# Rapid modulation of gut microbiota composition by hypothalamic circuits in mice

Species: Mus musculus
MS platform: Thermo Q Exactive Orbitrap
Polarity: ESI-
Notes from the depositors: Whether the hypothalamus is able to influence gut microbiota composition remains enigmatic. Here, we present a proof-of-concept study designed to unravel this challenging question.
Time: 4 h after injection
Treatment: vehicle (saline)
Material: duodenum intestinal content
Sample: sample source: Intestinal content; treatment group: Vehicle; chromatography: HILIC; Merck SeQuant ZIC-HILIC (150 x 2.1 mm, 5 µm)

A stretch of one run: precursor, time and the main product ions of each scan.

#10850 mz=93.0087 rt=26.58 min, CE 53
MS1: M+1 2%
[65.0146; 100 | 70.8051; 44 | 71.2913; 51 | 74.6632; 47 | 76.1153; 54 | 93.0103; 60]

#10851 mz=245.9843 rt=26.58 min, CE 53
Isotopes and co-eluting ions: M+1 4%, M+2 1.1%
[61.9883; 100]

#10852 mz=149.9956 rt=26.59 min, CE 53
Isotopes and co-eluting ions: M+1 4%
[52.0592; 29 | 81.9781; 38 | 91.9904; 61 | 149.9958; 100]

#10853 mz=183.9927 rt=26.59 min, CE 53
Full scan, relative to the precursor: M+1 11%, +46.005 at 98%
[57.9756; 11 | 67.0524; 5 | 68.9958; 100 | 69.9992; 57 | 74.0875; 4 | 112.9873; 14 | 113.9907; 21 | 137.9065; 6 | 155.1475; 6]

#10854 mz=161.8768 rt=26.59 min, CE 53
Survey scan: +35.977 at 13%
[50.3761; 11 | 66.2646; 12 | 80.2751; 13 | 89.2870; 11 | 98.2655; 12 | 143.8664; 100 | 155.7738; 14 | 160.0670; 13 | 161.8770; 61]

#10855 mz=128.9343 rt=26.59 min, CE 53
[55.8971; 13 | 64.0983; 13 | 84.9436; 100 | 100.5492; 13 | 121.3357; 15]

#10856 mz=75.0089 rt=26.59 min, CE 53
[50.5395; 6 | 61.2862; 7 | 66.0239; 8 | 75.0090; 100]

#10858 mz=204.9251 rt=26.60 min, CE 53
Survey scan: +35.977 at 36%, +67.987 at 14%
[61.9884; 100 | 65.0249; 6 | 91.9904; 15 | 99.0803; 8]

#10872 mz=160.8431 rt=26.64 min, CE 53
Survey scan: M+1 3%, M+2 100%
[59.0421; 1 | 73.0299; 2 | 91.9929; 3 | 104.0729; 2 | 104.9576; 2 | 160.8433; 100]

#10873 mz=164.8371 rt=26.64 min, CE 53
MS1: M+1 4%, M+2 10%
[61.9885; 7 | 66.0731; 6 | 91.9912; 14 | 164.8376; 100]

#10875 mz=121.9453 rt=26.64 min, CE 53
[61.9884; 100 | 76.9955; 5 | 91.9899; 5 | 94.0308; 8]

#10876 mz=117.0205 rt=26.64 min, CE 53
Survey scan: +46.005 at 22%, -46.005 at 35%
[69.9592; 14 | 73.0296; 100 | 99.9268; 66 | 117.0211; 32]

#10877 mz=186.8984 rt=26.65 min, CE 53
[61.0880; 3 | 61.9883; 100 | 70.0009; 3 | 122.8959; 37 | 139.1164; 4 | 169.1628; 4 | 186.8985; 6]

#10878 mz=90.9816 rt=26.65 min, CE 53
[51.1899; 75 | 65.9311; 100 | 78.6256; 95 | 84.4417; 98 | 87.3760; 92 | 88.8471; 93]

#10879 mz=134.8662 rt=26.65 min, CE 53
[65.0146; 25 | 68.8911; 8 | 89.0252; 26 | 91.9916; 11 | 92.0263; 47 | 118.0685; 9 | 134.8666; 100]

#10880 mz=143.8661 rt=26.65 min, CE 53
[81.0769; 68 | 91.9918; 100 | 128.0478; 60 | 143.8671; 92]

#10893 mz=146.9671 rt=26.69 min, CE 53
[61.9884; 100]

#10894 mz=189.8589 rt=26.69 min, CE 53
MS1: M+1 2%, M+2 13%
[61.9883; 100 | 143.8665; 59 | 161.8771; 43 | 189.8593; 7]

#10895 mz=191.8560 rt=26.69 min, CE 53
[61.9883; 100 | 91.9888; 4 | 91.9941; 4 | 145.8636; 63 | 163.8741; 38 | 191.8566; 8]

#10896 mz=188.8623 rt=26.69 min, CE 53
[54.9598; 7 | 61.9883; 100 | 62.9853; 11 | 124.8926; 23 | 142.8699; 32 | 160.8795; 17 | 164.1471; 9 | 171.9583; 8]

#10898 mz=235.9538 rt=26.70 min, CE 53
[57.2916; 5 | 61.9883; 100 | 138.5830; 5 | 155.0586; 5]

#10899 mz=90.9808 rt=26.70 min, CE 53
[62.2631; 100 | 66.0978; 99 | 76.1874; 86 | 84.5428; 97]

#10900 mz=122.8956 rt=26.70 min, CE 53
[58.5800; 77 | 58.8481; 83 | 65.8622; 83 | 73.7200; 97 | 91.5945; 100]

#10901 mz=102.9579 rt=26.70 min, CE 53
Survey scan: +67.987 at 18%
[61.9884; 74 | 73.3487; 65 | 84.6054; 63 | 91.9908; 100]

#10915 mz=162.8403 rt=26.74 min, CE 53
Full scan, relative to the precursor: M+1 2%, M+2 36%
[51.9608; 2 | 61.9883; 26 | 91.9908; 2 | 162.8404; 100]

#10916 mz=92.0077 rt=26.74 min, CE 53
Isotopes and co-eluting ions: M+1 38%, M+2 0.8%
[63.8726; 100 | 64.1748; 86 | 65.4122; 92 | 69.2306; 88 | 89.1097; 86]

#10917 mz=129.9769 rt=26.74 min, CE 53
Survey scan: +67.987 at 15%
[61.9883; 100 | 91.9902; 4 | 109.8984; 2 | 123.8972; 2]

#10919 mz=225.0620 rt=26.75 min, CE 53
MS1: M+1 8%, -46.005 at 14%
[58.0590; 26 | 61.9883; 100 | 87.9260; 63 | 91.9894; 53 | 91.9944; 48 | 104.9293; 85 | 163.9978; 28 | 191.9003; 27 | 220.9238; 30]

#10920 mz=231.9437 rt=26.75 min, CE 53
[61.0898; 3 | 61.9884; 100 | 91.9926; 6 | 99.9057; 3 | 99.9268; 12 | 117.9491; 3 | 132.9721; 3 | 146.9676; 4]

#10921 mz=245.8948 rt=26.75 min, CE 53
[61.9883; 100]

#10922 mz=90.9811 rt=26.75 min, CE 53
[62.4766; 94 | 63.6200; 79 | 86.7296; 100]

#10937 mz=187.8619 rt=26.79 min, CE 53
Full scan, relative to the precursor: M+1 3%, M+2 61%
[61.9883; 100 | 141.8694; 71 | 159.8800; 48 | 187.8620; 8]

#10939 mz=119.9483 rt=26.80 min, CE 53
[61.9883; 100 | 91.9900; 3]

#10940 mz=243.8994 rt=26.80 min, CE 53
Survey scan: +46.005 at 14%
[61.9884; 100 | 89.9265; 4 | 91.9925; 3 | 98.9630; 2 | 201.2086; 3 | 243.8991; 4]

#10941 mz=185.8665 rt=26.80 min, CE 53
[57.9756; 9 | 61.9883; 100 | 139.8742; 68 | 157.8844; 40 | 161.1076; 6 | 185.8668; 10]

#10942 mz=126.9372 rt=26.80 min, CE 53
[81.7401; 13 | 82.9467; 100 | 120.5043; 12]

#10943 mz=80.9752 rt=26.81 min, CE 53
[50.5738; 71 | 60.3783; 92 | 65.5333; 88 | 78.1083; 100]

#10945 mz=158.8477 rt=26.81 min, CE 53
[53.0045; 21 | 91.9908; 43 | 97.0133; 24 | 158.8483; 100]

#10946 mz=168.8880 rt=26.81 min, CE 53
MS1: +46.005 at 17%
[51.9459; 23 | 54.0240; 19 | 61.9883; 100 | 113.1455; 28 | 122.8955; 91 | 129.8819; 27]

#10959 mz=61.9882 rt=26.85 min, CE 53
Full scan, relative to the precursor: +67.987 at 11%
[61.9883; 100]

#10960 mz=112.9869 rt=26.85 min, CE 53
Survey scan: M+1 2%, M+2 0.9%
[68.9958; 100 | 112.9870; 4]

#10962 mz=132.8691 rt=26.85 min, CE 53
[68.9958; 100 | 71.0140; 12 | 76.0596; 9 | 108.0130; 10 | 115.0048; 19 | 132.8693; 79]

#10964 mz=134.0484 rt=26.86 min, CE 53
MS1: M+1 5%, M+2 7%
[55.2997; 13 | 73.5514; 14 | 90.6933; 17 | 96.8939; 17 | 107.0375; 38 | 134.0487; 100]

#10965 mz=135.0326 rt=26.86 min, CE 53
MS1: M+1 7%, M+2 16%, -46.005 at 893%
[65.0147; 48 | 66.0098; 23 | 89.0252; 27 | 92.0262; 100 | 94.8714; 13 | 135.0327; 73]

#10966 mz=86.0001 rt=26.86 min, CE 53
[52.1932; 82 | 52.4163; 100 | 53.1095; 83 | 55.6690; 80 | 56.3679; 79 | 59.7244; 83]

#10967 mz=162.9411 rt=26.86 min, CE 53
[61.9884; 100 | 86.0631; 9 | 91.9905; 15]

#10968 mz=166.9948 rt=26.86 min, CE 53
[52.9987; 31 | 68.9959; 100 | 77.8716; 42 | 90.0944; 38 | 91.9932; 52]

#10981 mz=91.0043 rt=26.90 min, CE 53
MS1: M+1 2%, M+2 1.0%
[50.7550; 88 | 51.6612; 82 | 52.7086; 84 | 57.2452; 85 | 84.1153; 96 | 86.7471; 100]

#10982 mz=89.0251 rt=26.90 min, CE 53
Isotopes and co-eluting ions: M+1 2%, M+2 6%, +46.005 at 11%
[52.6923; 2 | 56.0297; 2 | 65.9895; 2 | 70.7549; 2 | 89.0251; 100]

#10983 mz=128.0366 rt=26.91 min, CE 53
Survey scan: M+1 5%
[66.7917; 9 | 91.9912; 12 | 99.6070; 8 | 106.9802; 12 | 128.0367; 100]

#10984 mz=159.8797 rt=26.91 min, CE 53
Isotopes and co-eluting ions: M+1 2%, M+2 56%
[61.9883; 73 | 66.0792; 9 | 94.8812; 9 | 141.8693; 100 | 159.8800; 88]

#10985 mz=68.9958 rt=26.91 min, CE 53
[51.0355; 100 | 55.9899; 92]

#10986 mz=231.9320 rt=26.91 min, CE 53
[53.9127; 3 | 61.9884; 100 | 84.9252; 4 | 91.9912; 4 | 99.9271; 11 | 147.0435; 3 | 153.1076; 3 | 187.1129; 4]

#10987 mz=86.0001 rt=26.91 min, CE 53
[50.8811; 12 | 52.6677; 14 | 54.3534; 14 | 65.1634; 14 | 65.1669; 14 | 81.3225; 15 | 86.0002; 100]

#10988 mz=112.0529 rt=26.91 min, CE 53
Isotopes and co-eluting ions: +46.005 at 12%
[91.9917; 23 | 98.9402; 20 | 105.1130; 17 | 112.0530; 100]

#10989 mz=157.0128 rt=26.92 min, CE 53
[51.7076; 57 | 52.7765; 58 | 56.2231; 57 | 89.0250; 100 | 106.3705; 61 | 133.1169; 65 | 140.1552; 70]

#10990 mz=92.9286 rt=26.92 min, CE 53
[50.8065; 54 | 50.8825; 61 | 52.2739; 52 | 52.5460; 50 | 53.2061; 54 | 55.1293; 54 | 63.1605; 56 | 65.9986; 100]

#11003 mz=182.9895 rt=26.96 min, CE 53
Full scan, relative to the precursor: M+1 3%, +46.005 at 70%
[68.9958; 100 | 112.9869; 25]

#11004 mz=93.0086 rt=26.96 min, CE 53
[65.0145; 84 | 93.0103; 100]

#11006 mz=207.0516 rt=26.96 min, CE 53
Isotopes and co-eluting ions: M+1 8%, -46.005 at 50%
[59.0138; 26 | 61.9884; 100 | 79.9071; 19 | 129.0321; 19 | 172.8641; 20]

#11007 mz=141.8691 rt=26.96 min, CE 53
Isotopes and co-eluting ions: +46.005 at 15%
[55.6443; 90 | 64.2533; 87 | 82.3894; 100 | 100.6440; 94]

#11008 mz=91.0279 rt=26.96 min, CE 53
[52.6426; 81 | 53.5050; 83 | 63.4779; 96 | 63.7588; 87 | 71.0726; 86 | 72.2150; 96 | 75.2221; 93 | 85.5072; 100]

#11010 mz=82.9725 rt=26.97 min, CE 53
[60.0131; 97 | 74.0210; 100]

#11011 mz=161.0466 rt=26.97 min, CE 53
[59.0136; 44 | 91.9911; 100 | 119.9813; 49]

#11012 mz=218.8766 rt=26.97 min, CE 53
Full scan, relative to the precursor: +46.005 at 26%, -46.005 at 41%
[61.9883; 100 | 68.9959; 14 | 91.9909; 23 | 154.9486; 36 | 172.8838; 10 | 195.0944; 9]

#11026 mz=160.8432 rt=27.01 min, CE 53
[57.0758; 1 | 64.0921; 1 | 91.9933; 2 | 160.8435; 100]

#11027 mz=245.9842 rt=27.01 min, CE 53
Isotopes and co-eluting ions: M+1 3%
[61.9884; 100]

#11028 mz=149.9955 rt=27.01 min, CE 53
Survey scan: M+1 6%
[57.9436; 50 | 74.9067; 44 | 91.9895; 90 | 91.9947; 62 | 98.8651; 48 | 106.0062; 72 | 149.9962; 100]

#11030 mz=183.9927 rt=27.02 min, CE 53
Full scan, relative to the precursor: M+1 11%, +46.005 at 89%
[57.9756; 15 | 68.9958; 100 | 69.9992; 59 | 100.0281; 4 | 112.9870; 10 | 113.9906; 20]

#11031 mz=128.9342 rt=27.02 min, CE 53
[57.3191; 12 | 69.6281; 14 | 84.9437; 100 | 91.9934; 21 | 111.4293; 15 | 113.3037; 16 | 119.0730; 14]

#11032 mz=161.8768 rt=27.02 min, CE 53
[61.9883; 26 | 143.8665; 98 | 161.8768; 100]

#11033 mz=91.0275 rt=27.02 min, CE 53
[54.8068; 82 | 55.8342; 80 | 55.8587; 85 | 61.5935; 85 | 71.8664; 94 | 77.0158; 100]

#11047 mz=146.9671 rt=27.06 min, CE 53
[61.9884; 100]

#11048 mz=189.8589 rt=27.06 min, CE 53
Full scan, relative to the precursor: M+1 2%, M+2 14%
[61.9883; 100 | 143.8665; 66 | 161.8771; 41 | 189.8592; 7]

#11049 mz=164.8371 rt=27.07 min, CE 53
[61.9883; 5 | 75.0652; 5 | 80.9767; 7 | 91.9932; 9 | 118.0683; 6 | 164.8373; 100]

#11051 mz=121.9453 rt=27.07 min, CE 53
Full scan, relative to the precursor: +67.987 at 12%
[61.9884; 100 | 62.9611; 4 | 84.9110; 4 | 94.0309; 5]

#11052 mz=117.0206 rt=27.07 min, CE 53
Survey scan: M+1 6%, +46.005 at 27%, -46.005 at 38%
[51.9427; 9 | 63.9500; 10 | 73.0296; 100 | 99.9267; 52 | 103.8493; 14 | 117.0209; 26]

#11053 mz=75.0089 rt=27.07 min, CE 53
[67.7425; 11 | 75.0091; 100]

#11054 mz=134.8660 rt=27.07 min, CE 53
[55.0664; 10 | 65.0147; 35 | 66.0101; 13 | 91.9920; 22 | 92.0263; 80 | 118.8710; 12 | 134.8666; 100]

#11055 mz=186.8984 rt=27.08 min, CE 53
[61.9884; 100 | 62.6181; 4 | 63.3079; 5 | 72.3021; 4 | 78.7737; 4 | 104.5881; 4 | 115.6258; 4 | 122.8957; 39 | 128.2947; 6 | 186.8991; 6]

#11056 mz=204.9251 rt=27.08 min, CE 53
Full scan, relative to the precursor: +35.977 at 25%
[59.0138; 5 | 61.9884; 100 | 62.9560; 5 | 91.9891; 7 | 94.9259; 6 | 99.9683; 5 | 119.9480; 6]

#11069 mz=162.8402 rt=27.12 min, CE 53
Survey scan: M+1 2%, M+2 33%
[57.1926; 2 | 59.5090; 2 | 61.9884; 29 | 69.5123; 2 | 79.2377; 2 | 145.1991; 2 | 162.8405; 100]

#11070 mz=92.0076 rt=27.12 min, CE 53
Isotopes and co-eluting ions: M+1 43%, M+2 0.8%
[54.9128; 79 | 56.3336; 87 | 72.8472; 82 | 79.1203; 86 | 85.4144; 100]

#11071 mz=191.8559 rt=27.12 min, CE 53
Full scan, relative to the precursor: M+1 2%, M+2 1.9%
[61.9883; 100 | 63.9926; 5 | 66.0247; 3 | 91.9908; 4 | 145.8636; 60 | 163.8743; 41 | 191.8570; 6]

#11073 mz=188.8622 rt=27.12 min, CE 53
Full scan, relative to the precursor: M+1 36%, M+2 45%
[61.9883; 100 | 84.9067; 5 | 91.9915; 7 | 124.8930; 13 | 137.0753; 6 | 142.8699; 21 | 160.8806; 16]

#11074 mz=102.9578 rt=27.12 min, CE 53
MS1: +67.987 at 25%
[61.9884; 86 | 72.5207; 47 | 86.0303; 44 | 91.5220; 49 | 91.9909; 100]

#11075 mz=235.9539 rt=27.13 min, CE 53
[61.9884; 100 | 66.0915; 4 | 91.9895; 6 | 116.0005; 4]

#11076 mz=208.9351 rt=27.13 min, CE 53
[68.1592; 89 | 75.6734; 80 | 106.8856; 100 | 111.6172; 97 | 112.3262; 91 | 169.1230; 90]

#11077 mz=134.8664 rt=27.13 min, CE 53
[65.0146; 25 | 66.0100; 17 | 89.0251; 11 | 91.9911; 16 | 92.0263; 80 | 134.8668; 100]

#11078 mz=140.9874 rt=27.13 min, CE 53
[50.3919; 58 | 54.1470; 49 | 55.4678; 56 | 63.5945; 57 | 81.3079; 62 | 91.9919; 100]

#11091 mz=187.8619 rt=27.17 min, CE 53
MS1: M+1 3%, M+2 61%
[61.9883; 100 | 141.8694; 65 | 159.8800; 48 | 187.8619; 6]
